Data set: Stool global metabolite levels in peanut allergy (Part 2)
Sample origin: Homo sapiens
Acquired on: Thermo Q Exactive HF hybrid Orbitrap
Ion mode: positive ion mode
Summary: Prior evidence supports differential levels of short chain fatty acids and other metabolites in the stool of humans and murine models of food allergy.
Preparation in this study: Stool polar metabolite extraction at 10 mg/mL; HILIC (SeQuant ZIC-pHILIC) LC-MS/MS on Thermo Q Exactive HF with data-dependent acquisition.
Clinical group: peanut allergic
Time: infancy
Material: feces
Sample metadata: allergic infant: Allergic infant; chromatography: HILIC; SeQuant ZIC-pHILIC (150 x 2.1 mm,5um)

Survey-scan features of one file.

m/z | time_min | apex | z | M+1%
213.0991 | 6.47 | 1.9e5 | - | -
310.1777 | 6.47 | 1.6e5 | - | -
302.1615 | 6.47 | 1.5e5 | - | -
177.1028 | 6.47 | 1.5e5 | - | -
200.0922 | 6.49 | 3.7e5 | - | -
306.1434 | 6.49 | 2.6e5 | - | -
144.9827 | 6.51 | 2.8e5 | - | -
247.1495 | 6.51 | 1.8e5 | - | -
347.1831 | 6.51 | 1.8e5 | - | -
264.0990 | 6.54 | 6.7e5 | - | -
253.0923 | 6.54 | 3.5e5 | - | -
299.1253 | 6.54 | 3.2e5 | - | -
90.0558 | 6.54 | 2.4e5 | - | -
226.1292 | 6.54 | 2.1e5 | - | -
72.0816 | 6.54 | 2.0e5 | - | -
310.1745 | 6.54 | 1.9e5 | - | -
202.0534 | 6.54 | 1.8e5 | - | -
321.1431 | 6.54 | 1.7e5 | - | -
302.1582 | 6.54 | 1.4e5 | - | -
256.1280 | 6.54 | 1.4e5 | - | -
216.1236 | 6.56 | 8.8e5 | - | -
176.1285 | 6.56 | 7.5e5 | - | -
312.1904 | 6.56 | 5.3e5 | 1 | 17
253.0942 | 6.56 | 4.8e5 | - | -
164.0923 | 6.56 | 3.3e5 | - | -
218.0934 | 6.56 | 3.3e5 | - | -
218.1024 | 6.56 | 3.3e5 | - | -
201.0869 | 6.56 | 3.2e5 | - | -
156.0660 | 6.56 | 3.0e5 | - | -
90.0556 | 6.56 | 3.0e5 | - | -
171.1496 | 6.56 | 2.6e5 | - | -
154.0865 | 6.56 | 2.5e5 | - | -
126.0668 | 6.56 | 2.5e5 | - | -
322.1512 | 6.56 | 2.0e5 | - | -
171.1174 | 6.56 | 1.9e5 | - | -
352.1599 | 6.56 | 1.9e5 | - | -
173.0811 | 6.56 | 1.6e5 | - | -
131.0707 | 6.56 | 1.5e5 | - | -
422.2111 | 6.56 | 1.5e5 | - | -
114.0883 | 6.58 | 6.5e5 | - | -
264.0969 | 6.58 | 5.7e5 | - | -
231.1338 | 6.58 | 4.3e5 | - | -
349.1589 | 6.58 | 3.1e5 | - | -
445.2319 | 6.58 | 1.7e5 | - | -
125.0713 | 6.58 | 1.6e5 | - | -
218.0927 | 6.61 | 2.8e5 | - | -
322.1480 | 6.61 | 2.0e5 | - | -
100.0398 | 6.61 | 1.6e5 | - | -
159.0769 | 6.64 | 4.8e5 | - | -
154.0867 | 6.64 | 2.8e5 | - | -
176.1115 | 6.64 | 2.6e5 | - | -
329.1523 | 6.64 | 2.1e5 | - | -
202.1082 | 6.64 | 2.0e5 | - | -
138.0496 | 6.64 | 1.9e5 | - | -
322.1636 | 6.64 | 1.6e5 | - | -
110.0606 | 6.64 | 1.6e5 | - | -
332.1942 | 6.64 | 1.5e5 | - | -
166.0337 | 6.64 | 1.5e5 | - | -
114.0902 | 6.67 | 6.4e5 | - | -
216.1236 | 6.67 | 6.0e5 | - | -
170.0817 | 6.67 | 2.5e5 | - | -
283.1025 | 6.67 | 2.2e5 | - | -
366.1543 | 6.67 | 1.8e5 | - | -
356.1913 | 6.67 | 1.7e5 | - | -
340.1631 | 6.69 | 7.2e5 | 1 | 15
237.0904 | 6.69 | 3.2e5 | - | -
366.1503 | 6.69 | 2.1e5 | - | -
347.1946 | 6.69 | 1.9e5 | - | -
184.1082 | 6.69 | 1.9e5 | - | -
100.0401 | 6.69 | 1.8e5 | - | -
172.0738 | 6.69 | 1.7e5 | - | -
422.2156 | 6.69 | 1.6e5 | - | -
194.0850 | 6.69 | 1.5e5 | - | -
300.1565 | 6.69 | 1.5e5 | - | -
113.7779 | 6.69 | 1.5e5 | - | -
441.2082 | 6.69 | 1.5e5 | - | -
279.1325 | 6.72 | 1.0e6 | - | -
442.1881 | 6.72 | 7.8e5 | 1 | 27
233.1129 | 6.72 | 6.9e5 | - | -
161.0925 | 6.72 | 6.5e5 | - | -
201.0875 | 6.72 | 3.1e5 | - | -
178.1077 | 6.72 | 2.8e5 | - | -
202.0539 | 6.72 | 2.7e5 | - | -
438.2110 | 6.72 | 2.4e5 | - | -
197.0927 | 6.72 | 2.4e5 | - | -
185.0926 | 6.72 | 2.2e5 | - | -
136.0484 | 6.72 | 2.1e5 | - | -
214.1077 | 6.72 | 2.1e5 | - | -
171.1161 | 6.72 | 2.0e5 | - | -
283.1302 | 6.72 | 2.0e5 | - | -
167.0700 | 6.72 | 1.8e5 | - | -
171.1178 | 6.72 | 1.8e5 | - | -
213.0987 | 6.72 | 1.8e5 | - | -
393.2478 | 6.72 | 1.7e5 | - | -
431.2117 | 6.72 | 1.7e5 | - | -
228.1279 | 6.72 | 1.7e5 | - | -
210.1240 | 6.72 | 1.6e5 | - | -
490.1381 | 6.72 | 1.6e5 | - | -
270.1337 | 6.72 | 1.5e5 | - | -
340.1600 | 6.74 | 8.4e5 | 1 | 13
159.0771 | 6.74 | 6.2e5 | - | -
208.0632 | 6.74 | 3.4e5 | - | -
237.0889 | 6.74 | 2.9e5 | - | -
128.0712 | 6.74 | 2.6e5 | - | -
101.0716 | 6.74 | 1.9e5 | - | -
114.0790 | 6.74 | 1.8e5 | - | -
111.0559 | 6.74 | 1.4e5 | - | -
185.1113 | 6.78 | 6.1e5 | - | -
114.0452 | 6.78 | 5.9e5 | - | -
218.1227 | 6.78 | 3.0e5 | - | -
236.1120 | 6.78 | 3.0e5 | - | -
443.2163 | 6.78 | 2.4e5 | - | -
401.2010 | 6.78 | 2.2e5 | - | -
114.1105 | 6.78 | 1.6e5 | - | -
223.0935 | 6.78 | 1.5e5 | - | -
117.0663 | 6.78 | 1.4e5 | - | -
474.2474 | 6.80 | 5.7e5 | - | -
211.0718 | 6.80 | 5.6e5 | - | -
247.1066 | 6.80 | 5.2e5 | - | -
306.1644 | 6.80 | 2.7e5 | - | -
144.9826 | 6.80 | 2.3e5 | - | -
305.1181 | 6.80 | 2.3e5 | - | -
222.0885 | 6.80 | 2.3e5 | - | -
326.1821 | 6.80 | 2.1e5 | - | -
213.1073 | 6.80 | 1.9e5 | - | -
114.0560 | 6.83 | 1.0e6 | - | -
474.2427 | 6.83 | 8.3e5 | 1 | 28
113.0352 | 6.83 | 6.5e5 | - | -
247.1089 | 6.83 | 5.4e5 | - | -
118.0868 | 6.83 | 4.3e5 | - | -
226.0827 | 6.83 | 4.3e5 | - | -
276.1567 | 6.83 | 3.3e5 | - | -
236.1846 | 6.83 | 2.2e5 | - | -
438.2064 | 6.83 | 2.1e5 | - | -
326.1697 | 6.83 | 2.0e5 | - | -
145.0975 | 6.83 | 1.8e5 | - | -
478.2424 | 6.83 | 1.7e5 | - | -
216.1360 | 6.83 | 1.6e5 | - | -
286.1411 | 6.83 | 1.6e5 | - | -
208.0642 | 6.85 | 7.6e5 | - | -
236.1131 | 6.85 | 4.3e5 | - | -
245.0757 | 6.85 | 4.0e5 | - | -
229.1196 | 6.85 | 4.0e5 | - | -
276.1427 | 6.85 | 3.5e5 | - | -
183.0769 | 6.85 | 3.2e5 | - | -
224.0910 | 6.85 | 3.1e5 | - | -
188.1284 | 6.85 | 3.1e5 | - | -
178.1080 | 6.85 | 3.0e5 | - | -
211.1084 | 6.85 | 3.0e5 | - | -
114.0916 | 6.85 | 3.0e5 | - | -
190.1273 | 6.85 | 2.9e5 | - | -
204.1236 | 6.85 | 2.9e5 | - | -
194.1397 | 6.85 | 2.8e5 | - | -
222.0867 | 6.85 | 2.4e5 | - | -
401.2055 | 6.85 | 2.4e5 | - | -
283.1275 | 6.85 | 2.3e5 | - | -
117.0550 | 6.85 | 2.1e5 | - | -
345.1752 | 6.85 | 2.1e5 | - | -
183.0880 | 6.85 | 2.0e5 | - | -
387.2703 | 6.85 | 1.9e5 | - | -
326.1838 | 6.85 | 1.8e5 | - | -
247.1289 | 6.85 | 1.8e5 | - | -
84.0450 | 6.85 | 1.7e5 | - | -
158.1181 | 6.85 | 1.7e5 | - | -
143.1184 | 6.85 | 1.4e5 | - | -
229.2187 | 6.88 | 9.3e5 | - | -
242.1570 | 6.88 | 6.9e5 | - | -
144.0660 | 6.88 | 6.4e5 | - | -
113.0351 | 6.88 | 5.3e5 | - | -
141.0969 | 6.88 | 4.6e5 | - | -
95.0610 | 6.88 | 4.0e5 | - | -
381.1886 | 6.88 | 3.9e5 | - | -
146.1179 | 6.88 | 3.5e5 | - | -
149.0599 | 6.88 | 3.3e5 | - | -
186.1130 | 6.88 | 2.8e5 | - | -
278.1181 | 6.88 | 2.7e5 | - | -
276.1541 | 6.88 | 2.7e5 | - | -
316.1520 | 6.88 | 2.4e5 | - | -
329.1553 | 6.88 | 2.4e5 | - | -
317.1802 | 6.88 | 2.4e5 | - | -
441.2370 | 6.88 | 2.3e5 | - | -
144.0811 | 6.88 | 1.8e5 | - | -
72.0806 | 6.88 | 1.7e5 | - | -
635.3083 | 6.88 | 1.6e5 | - | -
243.0980 | 6.88 | 1.4e5 | - | -
194.0815 | 6.88 | 1.4e5 | - | -
229.0939 | 6.91 | 9.6e5 | 1 | 16
204.0870 | 6.91 | 5.6e5 | - | -
211.0718 | 6.91 | 5.2e5 | - | -
141.0365 | 6.91 | 4.6e5 | - | -
231.1344 | 6.91 | 4.2e5 | - | -
245.0777 | 6.91 | 4.0e5 | - | -
218.1214 | 6.91 | 3.9e5 | - | -
305.1148 | 6.91 | 2.8e5 | - | -
346.1991 | 6.91 | 2.7e5 | - | -
240.1163 | 6.91 | 2.7e5 | - | -
272.1592 | 6.91 | 2.6e5 | - | -
337.1375 | 6.91 | 2.5e5 | - | -
256.1410 | 6.91 | 2.3e5 | - | -
125.0714 | 6.91 | 1.8e5 | - | -
